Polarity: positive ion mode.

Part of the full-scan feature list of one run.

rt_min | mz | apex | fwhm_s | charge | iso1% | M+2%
15.09 | 526.526 | 4.1e1 | 3 | - | - | -
15.09 | 532.468 | 3.5e1 | 3 | - | - | -
15.09 | 544.479 | 2.5e1 | 9 | - | - | -
15.09 | 554.557 | 4.6e1 | 9 | - | - | -
15.09 | 632.601 | 3.5e1 | 5 | - | - | -
15.09 | 650.654 | 3.4e1 | 4 | - | - | -
15.09 | 607.584 | 2.9e1 | 5 | - | - | -
15.09 | 185.978 | 1.8e1 | 7 | - | - | -
15.09 | 125.967 | 1.6e1 | 10 | - | - | -
15.10 | 636.625 | 3.4e1 | 3 | - | - | -
15.10 | 603.415 | 2.5e1 | 4 | - | - | -
15.10 | 549.527 | 2.0e1 | 6 | - | - | -
15.10 | 156.989 | 1.8e1 | 14 | - | - | -
15.10 | 672.622 | 1.8e1 | 14 | - | - | -
15.11 | 495.461 | 2.2e1 | 3 | - | - | -
15.11 | 490.434 | 1.9e1 | 5 | - | - | -
15.11 | 686.639 | 1.9e1 | 4 | - | - | -
15.11 | 102.504 | 1.5e1 | 5 | - | - | -
15.12 | 576.544 | 5.9e1 | 3 | - | - | -
15.12 | 453.786 | 3.2e1 | 4 | - | - | -
15.12 | 565.534 | 2.9e1 | 6 | - | - | -
15.12 | 154.967 | 2.3e1 | 11 | - | - | -
15.12 | 649.629 | 2.2e1 | 4 | - | - | -
15.12 | 464.411 | 1.7e1 | 5 | - | - | -
15.13 | 144.981 | 6.0e1 | 6 | - | - | -
15.13 | 634.619 | 4.8e1 | 6 | - | - | -
15.13 | 630.585 | 3.4e1 | 11 | - | - | -
15.13 | 619.585 | 2.2e1 | 5 | - | - | -
15.13 | 642.595 | 2.0e1 | 3 | - | - | -
15.13 | 201.968 | 1.1e1 | 6 | - | - | -
15.14 | 538.518 | 6.7e1 | 12 | - | - | -
15.14 | 534.495 | 5.5e1 | 4 | - | - | -
15.14 | 546.495 | 4.6e1 | 8 | - | - | -
15.14 | 527.236 | 2.4e1 | 5 | - | - | -
15.14 | 167.979 | 1.8e1 | 5 | - | - | -
15.14 | 545.476 | 1.4e1 | 5 | - | - | -
15.14 | 631.572 | 1.2e1 | 5 | - | - | -
15.14 | 496.476 | 5.0e1 | 9 | - | - | -
15.14 | 494.464 | 4.9e1 | 11 | 3 | 46 | -
15.14 | 644.595 | 3.3e1 | 6 | - | - | -
15.14 | 537.507 | 2.9e1 | 8 | - | - | -
15.14 | 561.502 | 2.2e1 | 4 | - | - | -
15.14 | 314.905 | 1.0e1 | 4 | - | - | -
15.15 | 482.460 | 4.5e1 | 15 | - | - | -
15.15 | 113.962 | 3.2e1 | 16 | - | - | -
15.15 | 975.532 | 2.2e1 | 4 | - | - | -
15.15 | 609.616 | 1.9e1 | 4 | - | - | -
15.15 | 499.491 | 1.7e1 | 5 | - | - | -
15.16 | 510.490 | 6.0e1 | 7 | - | - | -
15.16 | 544.476 | 3.4e1 | 5 | - | - | -
15.16 | 593.568 | 2.7e1 | 3 | - | - | -
15.16 | 286.898 | 1.8e1 | 2 | - | - | -
15.16 | 703.689 | 1.3e1 | 6 | - | - | -
15.17 | 146.976 | 3.4e1 | 4 | - | - | -
15.17 | 541.539 | 2.9e1 | 5 | - | - | -
15.17 | 621.599 | 2.8e1 | 3 | - | - | -
15.17 | 676.649 | 2.7e1 | 5 | - | - | -
15.17 | 609.601 | 2.6e1 | 8 | - | - | -
15.17 | 626.661 | 1.6e1 | 5 | - | - | -
15.18 | 568.564 | 4.6e1 | 10 | - | - | -
15.18 | 539.517 | 3.2e1 | 6 | - | - | -
15.18 | 584.511 | 2.6e1 | 5 | - | - | -
15.18 | 102.507 | 1.7e1 | 8 | - | - | -
15.18 | 102.086 | 1.5e1 | 8 | - | - | -
15.18 | 677.680 | 1.5e1 | 6 | - | - | -
15.19 | 552.537 | 5.6e1 | 8 | - | - | -
15.19 | 582.574 | 3.8e1 | 8 | - | - | -
15.19 | 700.651 | 1.7e1 | 7 | - | - | -
15.19 | 715.181 | 1.3e1 | 3 | - | - | -
15.20 | 506.468 | 4.6e1 | 19 | - | - | -
15.20 | 604.574 | 4.4e1 | 10 | - | - | -
15.20 | 515.338 | 4.0e1 | 5 | - | - | -
15.20 | 507.254 | 3.6e1 | 4 | - | - | -
15.20 | 674.648 | 3.5e1 | 4 | - | - | -
15.20 | 518.462 | 3.2e1 | 4 | - | - | -
15.20 | 470.466 | 2.8e1 | 6 | - | - | -
15.20 | 513.512 | 2.1e1 | 3 | - | - | -
15.20 | 578.552 | 6.7e1 | 20 | - | - | -
15.20 | 636.630 | 4.3e1 | 5 | - | - | -
15.20 | 245.879 | 3.6e1 | 7 | - | - | -
15.20 | 369.291 | 3.2e1 | 5 | - | - | -
15.20 | 558.494 | 2.8e1 | 8 | - | - | -
15.20 | 497.472 | 2.2e1 | 7 | - | - | -
15.20 | 678.676 | 1.7e1 | 4 | - | - | -
15.21 | 596.598 | 4.5e1 | 10 | - | - | -
15.21 | 101.505 | 4.4e1 | 38 | - | - | -
15.21 | 650.638 | 3.6e1 | 10 | - | - | -
15.21 | 660.630 | 3.2e1 | 3 | - | - | -
15.21 | 545.464 | 2.6e1 | 3 | - | - | -
15.21 | 530.472 | 2.5e1 | 4 | - | - | -
15.21 | 456.450 | 2.2e1 | 4 | - | - | -
15.21 | 661.618 | 2.0e1 | 3 | - | - | -
15.21 | 178.986 | 1.8e1 | 14 | - | - | -
15.22 | 138.975 | 4.8e1 | 24 | - | - | -
15.22 | 110.016 | 4.4e1 | 30 | - | - | -
15.22 | 658.617 | 3.5e1 | 12 | - | - | -
15.22 | 646.622 | 3.1e1 | 4 | - | - | -
15.22 | 628.570 | 2.8e1 | 4 | - | - | -
15.22 | 631.591 | 2.5e1 | 4 | - | - | -
15.22 | 137.965 | 2.4e1 | 8 | - | - | -
